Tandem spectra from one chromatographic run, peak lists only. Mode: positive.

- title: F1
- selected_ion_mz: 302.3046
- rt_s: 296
88.077 26
97.103 17
123.117 15
146.051 8
165.923 11
171.099 5
257.889 15
302.308 100

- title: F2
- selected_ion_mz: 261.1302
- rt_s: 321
86.006 11
123.116 12
252.020 5
259.114 9
261.129 100

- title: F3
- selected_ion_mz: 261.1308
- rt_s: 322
138.103 11
163.040 9
198.081 11
213.880 9
216.963 10
254.909 12
261.129 100

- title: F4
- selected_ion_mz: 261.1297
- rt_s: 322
109.099 8
142.060 11
203.886 11
231.902 5
243.876 5
261.131 100

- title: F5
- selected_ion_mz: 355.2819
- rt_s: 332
99.080 7
109.105 6
163.119 7
230.142 8
314.290 7
319.119 8
319.264 6
332.301 6
353.227 8
355.280 100

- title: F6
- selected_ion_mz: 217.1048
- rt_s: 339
106.065 10
119.046 6
190.124 6
211.996 11
215.085 5
217.103 100

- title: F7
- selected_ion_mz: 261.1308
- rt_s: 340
97.101 9
133.098 6
137.084 7
172.131 10
261.133 100

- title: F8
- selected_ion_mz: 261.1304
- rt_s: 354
155.143 7
261.131 100

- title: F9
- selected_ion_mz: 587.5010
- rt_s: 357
86.096 4
117.090 7
137.111 3
175.142 4
178.060 3
229.203 3
266.066 4
517.749 4
585.479 4
587.498 100

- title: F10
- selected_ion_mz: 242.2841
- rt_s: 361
85.095 5
97.101 5
109.100 9
123.118 6
242.286 100

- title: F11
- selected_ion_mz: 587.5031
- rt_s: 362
79.052 5
89.061 5
97.065 4
166.125 5
205.158 6
392.776 7
500.689 3
584.539 3
585.435 4
587.500 100

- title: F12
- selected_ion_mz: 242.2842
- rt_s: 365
83.087 12
192.922 15
225.042 6
242.286 100

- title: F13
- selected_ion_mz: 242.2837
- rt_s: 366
100.083 11
157.098 10
205.040 7
226.093 3
242.282 100

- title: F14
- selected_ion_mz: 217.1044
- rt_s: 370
176.120 8
214.894 5
217.104 100

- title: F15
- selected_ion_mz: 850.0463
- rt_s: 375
245.934 6
359.944 9
460.999 7
563.961 8
675.977 14
807.936 7
807.999 100
809.017 14
846.652 9
850.050 11

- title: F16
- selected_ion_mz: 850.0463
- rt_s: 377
187.947 7
230.925 11
245.939 19
246.924 7
357.195 7
645.368 7
675.973 11
676.010 14
807.998 100
809.015 12

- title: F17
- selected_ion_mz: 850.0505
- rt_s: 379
175.987 13
183.960 11
194.009 12
236.959 16
243.941 15
297.280 10
675.972 13
758.633 12
808.002 100
809.001 29

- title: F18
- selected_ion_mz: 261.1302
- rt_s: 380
116.073 8
204.122 7
231.901 8
236.880 7
259.115 7
261.128 100

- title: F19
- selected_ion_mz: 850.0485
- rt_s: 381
144.073 9
212.918 7
227.923 14
243.935 14
256.226 6
299.057 7
322.344 7
675.991 13
808.003 100
830.666 7

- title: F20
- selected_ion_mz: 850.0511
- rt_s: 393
212.914 10
297.275 10
299.905 9
318.926 9
474.961 9
563.962 10
587.489 10
675.984 13
807.999 100
808.998 16

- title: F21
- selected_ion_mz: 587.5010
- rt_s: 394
84.043 2
102.053 2
165.123 2
326.315 2
387.010 2
426.303 2
451.087 2
474.420 2
566.547 2
587.503 100

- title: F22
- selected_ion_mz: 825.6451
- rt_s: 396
255.229 4
271.125 2
282.926 2
283.259 5
284.267 3
346.757 3
441.975 3
587.492 3
823.665 3
825.643 100

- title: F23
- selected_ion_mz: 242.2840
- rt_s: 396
85.102 11
242.283 100

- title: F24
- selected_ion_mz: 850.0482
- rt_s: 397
133.084 10
225.220 10
225.936 15
245.938 18
246.914 16
359.953 10
671.471 10
675.977 27
808.005 100
809.006 15

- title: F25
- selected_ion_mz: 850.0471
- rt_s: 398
203.969 10
227.930 10
245.937 12
248.916 15
447.954 8
557.262 8
675.983 8
807.891 9
807.999 100
808.990 9

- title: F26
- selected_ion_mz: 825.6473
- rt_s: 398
113.068 1
136.076 2
283.262 2
284.266 3
320.290 2
360.239 3
679.512 2
822.022 2
823.471 2
825.642 100

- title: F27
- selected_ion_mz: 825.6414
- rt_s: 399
256.237 3
257.011 2
261.186 3
283.263 4
284.267 10
361.031 2
567.535 3
573.990 2
822.674 3
825.641 100

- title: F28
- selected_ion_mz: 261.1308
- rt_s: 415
244.096 9
259.115 9
261.127 100

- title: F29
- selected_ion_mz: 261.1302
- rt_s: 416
116.967 11
246.100 6
259.117 6
261.131 100

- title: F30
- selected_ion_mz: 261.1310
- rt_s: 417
114.064 7
220.063 11
231.254 9
259.284 5
261.131 100

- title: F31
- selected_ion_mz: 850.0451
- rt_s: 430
212.917 12
232.923 13
245.937 8
248.918 15
283.261 7
299.932 9
312.298 7
675.976 11
807.909 8
808.003 100

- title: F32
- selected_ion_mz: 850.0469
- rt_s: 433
146.109 6
243.943 6
258.977 6
283.267 9
523.962 6
575.369 6
655.969 6
675.980 11
808.002 100
809.008 14

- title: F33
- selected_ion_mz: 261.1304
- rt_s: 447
151.150 12
229.153 15
259.115 14
261.132 100

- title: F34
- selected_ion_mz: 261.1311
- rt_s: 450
231.099 7
231.248 4
259.191 10
261.133 100

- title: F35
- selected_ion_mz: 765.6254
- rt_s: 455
85.052 7
87.044 20
113.135 4
117.091 14
203.106 4
203.125 5
207.124 4
311.293 12
313.305 4
765.619 100

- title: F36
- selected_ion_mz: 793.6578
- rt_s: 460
87.045 14
108.087 4
117.091 8
184.074 4
206.143 3
311.295 5
748.494 3
790.722 3
791.637 11
793.654 100

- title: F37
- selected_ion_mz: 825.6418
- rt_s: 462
98.984 3
203.251 7
283.258 7
821.632 3
821.686 6
822.000 7
822.049 3
822.694 8
823.658 13
825.644 100

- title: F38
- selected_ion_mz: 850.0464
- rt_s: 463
283.260 8
297.277 20
298.288 8
299.925 8
311.291 33
655.964 9
675.981 15
808.000 100
809.019 16
850.046 11

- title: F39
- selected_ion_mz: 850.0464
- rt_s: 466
117.092 11
228.909 9
246.922 10
297.279 21
311.296 21
357.949 7
675.978 9
808.003 100
809.000 11
850.052 12

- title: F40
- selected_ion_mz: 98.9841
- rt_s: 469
78.000 12
80.975 9
98.984 100

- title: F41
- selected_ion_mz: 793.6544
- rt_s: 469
87.043 3
128.095 3
250.201 2
311.297 3
312.298 4
484.469 2
564.888 2
771.679 2
791.632 3
793.655 100

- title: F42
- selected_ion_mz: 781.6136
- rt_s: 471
157.122 1
186.125 3
255.148 2
283.268 2
284.272 3
317.954 2
693.984 2
736.041 3
737.047 2
781.615 100

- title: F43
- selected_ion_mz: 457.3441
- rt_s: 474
86.103 9
147.120 9
164.155 9
185.134 10
288.906 9
334.103 11
454.451 9
455.361 10
455.439 14
457.341 100

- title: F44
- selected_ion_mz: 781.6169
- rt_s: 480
255.228 1
283.261 2
284.268 2
312.297 1
777.678 1
778.660 1
781.617 100

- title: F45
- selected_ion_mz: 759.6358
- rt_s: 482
255.230 12
256.233 4
283.263 100
284.267 22
311.293 11

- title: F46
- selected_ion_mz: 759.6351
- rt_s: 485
255.232 17
283.263 100
284.266 19
311.297 14
312.297 4

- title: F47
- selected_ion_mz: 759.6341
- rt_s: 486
255.232 13
283.263 100
284.268 17
311.296 16

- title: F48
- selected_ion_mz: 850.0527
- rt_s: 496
89.059 7
245.936 9
248.913 9
265.256 8
297.278 24
298.280 17
311.292 26
675.981 16
807.998 100
808.999 18

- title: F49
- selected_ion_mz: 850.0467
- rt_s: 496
87.044 15
175.133 11
245.940 14
297.273 17
299.923 8
311.292 17
675.989 8
808.006 100
809.001 9
850.055 15

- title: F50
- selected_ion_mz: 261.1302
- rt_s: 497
135.105 13
259.114 6
261.130 100

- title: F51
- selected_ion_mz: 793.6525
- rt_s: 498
115.070 1
117.089 1
284.271 1
311.292 3
312.305 2
481.343 1
509.406 1
791.585 1
791.644 1
793.654 100

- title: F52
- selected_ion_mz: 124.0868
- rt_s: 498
123.091 21
124.086 100
124.119 17

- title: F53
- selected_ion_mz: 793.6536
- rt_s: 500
117.091 1
123.115 1
175.132 2
186.126 1
192.142 1
225.129 1
311.292 2
312.297 3
791.504 1
793.652 100

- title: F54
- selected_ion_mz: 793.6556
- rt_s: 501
81.035 1
117.093 1
125.066 1
175.140 1
244.172 1
311.296 2
312.297 2
510.391 1
791.636 1
793.653 100

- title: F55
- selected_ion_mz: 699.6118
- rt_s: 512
117.089 6
283.262 100
284.265 16
311.294 96
312.298 14
416.315 12

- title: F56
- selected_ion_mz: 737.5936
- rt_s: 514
83.089 3
87.043 5
115.078 2
116.078 3
175.130 3
203.183 3
233.178 3
234.178 3
389.249 3
737.592 100

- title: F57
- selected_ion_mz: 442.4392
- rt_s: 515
95.087 6
138.132 6
147.118 7
149.132 11
217.195 10
329.877 5
399.207 7
400.119 5
440.450 5
442.443 100

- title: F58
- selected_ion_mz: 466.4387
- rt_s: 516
98.985 60
150.123 4
159.080 4
162.129 15
176.146 8
212.066 4
227.168 5
464.387 8
464.424 5
466.438 100

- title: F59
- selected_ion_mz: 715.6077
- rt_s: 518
255.231 17
283.263 100
284.266 20
311.293 26

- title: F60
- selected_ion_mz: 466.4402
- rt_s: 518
83.047 3
98.984 50
116.998 7
150.128 5
163.146 3
176.141 4
200.138 3
239.183 3
426.086 3
466.443 100

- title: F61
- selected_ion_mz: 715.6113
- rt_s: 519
117.090 6
175.132 4
255.232 13
283.263 100
284.268 19
311.293 18
312.299 5

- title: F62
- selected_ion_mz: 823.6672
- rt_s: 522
87.043 4
134.088 2
205.196 2
270.248 3
297.277 2
819.708 2
820.668 2
820.725 3
821.664 2
823.665 100

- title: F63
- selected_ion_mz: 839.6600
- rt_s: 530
99.080 2
116.114 2
117.092 4
227.199 2
283.261 4
284.274 5
297.280 3
311.295 5
835.677 3
839.660 100

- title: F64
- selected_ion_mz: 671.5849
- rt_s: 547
255.232 23
283.263 100
284.268 21
311.295 23

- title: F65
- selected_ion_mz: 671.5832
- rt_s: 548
255.233 12
283.264 100
284.265 17
311.291 18

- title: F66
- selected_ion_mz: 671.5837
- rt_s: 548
255.234 8
283.263 100
284.266 15
311.295 18

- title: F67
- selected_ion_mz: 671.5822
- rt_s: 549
255.233 12
283.264 100
284.270 17
311.296 17
668.612 4

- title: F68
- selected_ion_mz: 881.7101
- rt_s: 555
115.074 5
283.263 66
284.266 55
285.267 29
311.294 51
312.298 60
313.302 17
547.227 10
607.253 5
881.705 100

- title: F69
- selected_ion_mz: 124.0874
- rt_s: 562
123.089 12
124.087 100

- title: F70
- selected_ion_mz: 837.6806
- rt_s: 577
284.267 3
311.293 3
312.302 4
467.444 2
477.294 3
769.403 3
775.421 2
829.925 2
834.747 2
837.682 100

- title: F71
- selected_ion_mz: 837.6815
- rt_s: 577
98.097 2
311.292 4
312.298 5
314.305 1
463.249 2
533.812 2
713.203 2
767.491 2
834.715 3
837.680 100

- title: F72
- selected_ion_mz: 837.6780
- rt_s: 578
283.257 1
311.294 4
312.300 4
553.398 1
553.424 2
617.524 1
833.728 1
834.828 1
835.737 2
837.678 100

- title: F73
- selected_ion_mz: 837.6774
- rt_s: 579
97.101 1
188.242 1
274.254 1
283.262 1
311.292 1
312.293 3
330.942 1
553.417 1
833.729 1
837.679 100

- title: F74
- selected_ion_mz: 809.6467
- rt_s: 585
283.263 1
284.266 1
311.294 1
525.366 1
553.409 1
809.649 100

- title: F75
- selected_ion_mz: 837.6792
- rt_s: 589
89.057 1
311.294 1
312.300 1
313.309 1
830.283 1
835.663 1
837.680 100

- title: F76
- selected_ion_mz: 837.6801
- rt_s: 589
311.296 1
678.463 1
835.572 1
835.688 1
837.681 100

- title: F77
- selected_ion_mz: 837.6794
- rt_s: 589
527.398 1
553.419 1
833.758 1
834.723 1
837.677 100

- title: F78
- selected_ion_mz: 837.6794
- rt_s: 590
311.294 1
312.308 1
553.367 1
775.050 1
834.750 1
835.332 1
837.677 100

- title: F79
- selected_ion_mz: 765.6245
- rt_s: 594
283.263 1
765.623 100

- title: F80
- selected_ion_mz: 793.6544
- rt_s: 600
117.092 1
159.121 1
175.134 1
311.296 2
509.379 1
789.707 1
790.705 1
791.562 1
791.639 4
793.654 100

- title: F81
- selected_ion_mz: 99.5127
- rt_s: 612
79.000 7
87.006 12
88.004 23
89.001 10
90.947 10
97.009 100

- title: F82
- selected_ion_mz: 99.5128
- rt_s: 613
88.004 44
89.002 7
92.949 5
96.010 5
97.010 100

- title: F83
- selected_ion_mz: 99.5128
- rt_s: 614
88.005 31
89.003 5
97.010 100
98.008 8

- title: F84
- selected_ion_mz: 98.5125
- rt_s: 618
78.000 14
86.007 7
87.005 100
88.004 12
90.947 9
91.995 4
95.012 11
96.010 95
97.010 67

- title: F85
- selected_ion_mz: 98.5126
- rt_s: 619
86.009 14
87.004 86
88.005 9
88.020 5
95.013 18
96.010 100
97.011 19

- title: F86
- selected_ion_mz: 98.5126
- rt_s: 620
86.007 17
87.005 100
88.006 7
90.952 9
95.011 21
95.032 4
96.010 98
97.009 16

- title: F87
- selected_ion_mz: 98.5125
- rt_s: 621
78.004 5
86.008 12
87.005 100
90.949 7
95.012 19
96.010 85
97.011 4

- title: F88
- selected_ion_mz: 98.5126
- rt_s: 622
78.001 5
86.007 10
87.005 73
95.012 11
96.010 100

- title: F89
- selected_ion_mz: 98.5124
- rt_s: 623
86.007 12
87.005 100
95.012 10
96.009 89
97.011 10

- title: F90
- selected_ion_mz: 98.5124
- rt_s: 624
77.999 8
86.006 6
87.005 100
90.949 10
95.014 11
96.010 95

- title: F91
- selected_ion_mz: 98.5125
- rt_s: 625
74.953 4
77.002 4
86.007 15
87.004 91
95.010 5
96.009 100
97.001 5

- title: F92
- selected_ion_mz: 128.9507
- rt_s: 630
86.954 11
90.952 9
105.960 9
113.963 21
114.044 9
114.972 57
115.940 9
116.968 8
118.968 9
128.952 100

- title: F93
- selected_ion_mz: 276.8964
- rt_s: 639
169.931 47
180.884 37
185.926 26
201.922 82
203.937 90
204.946 26
213.926 94
231.931 100
253.888 31
254.949 26

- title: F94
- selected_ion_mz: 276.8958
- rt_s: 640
169.928 40
183.912 32
186.939 40
195.876 36
203.935 38
213.919 50
219.933 46
231.935 97
253.874 100
276.895 42

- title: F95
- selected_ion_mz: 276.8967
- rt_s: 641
90.952 12
169.935 27
177.863 13
186.935 29
211.923 23
213.922 100
215.898 12
229.942 12
231.933 68
253.880 35

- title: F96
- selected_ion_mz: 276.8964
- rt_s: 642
168.921 31
169.932 62
179.930 27
201.924 33
203.939 60
204.945 38
213.922 100
231.931 40
254.942 46
276.899 24

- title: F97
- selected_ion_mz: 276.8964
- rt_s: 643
168.926 52
168.991 21
169.931 55
183.914 44
195.916 23
201.926 25
213.924 100
229.996 45
231.934 50
253.881 46

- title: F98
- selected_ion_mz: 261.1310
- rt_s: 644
105.034 20
116.961 13
170.996 19
183.174 20
191.005 17
214.932 18
217.916 15
226.895 16
233.975 15
261.132 100

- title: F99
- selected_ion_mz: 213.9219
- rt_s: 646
84.959 20
102.970 23
125.985 18
131.978 17
143.999 21
149.943 39
168.942 15
169.929 40
204.944 25
213.922 100

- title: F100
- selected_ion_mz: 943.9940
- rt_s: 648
448.197 18
548.050 9
580.967 11
808.564 9
809.332 14
824.866 13
826.316 11
829.562 10
904.669 9
943.996 100

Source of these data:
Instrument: maXis
Sample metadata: run type: blank
Title: AMG 500 09202016
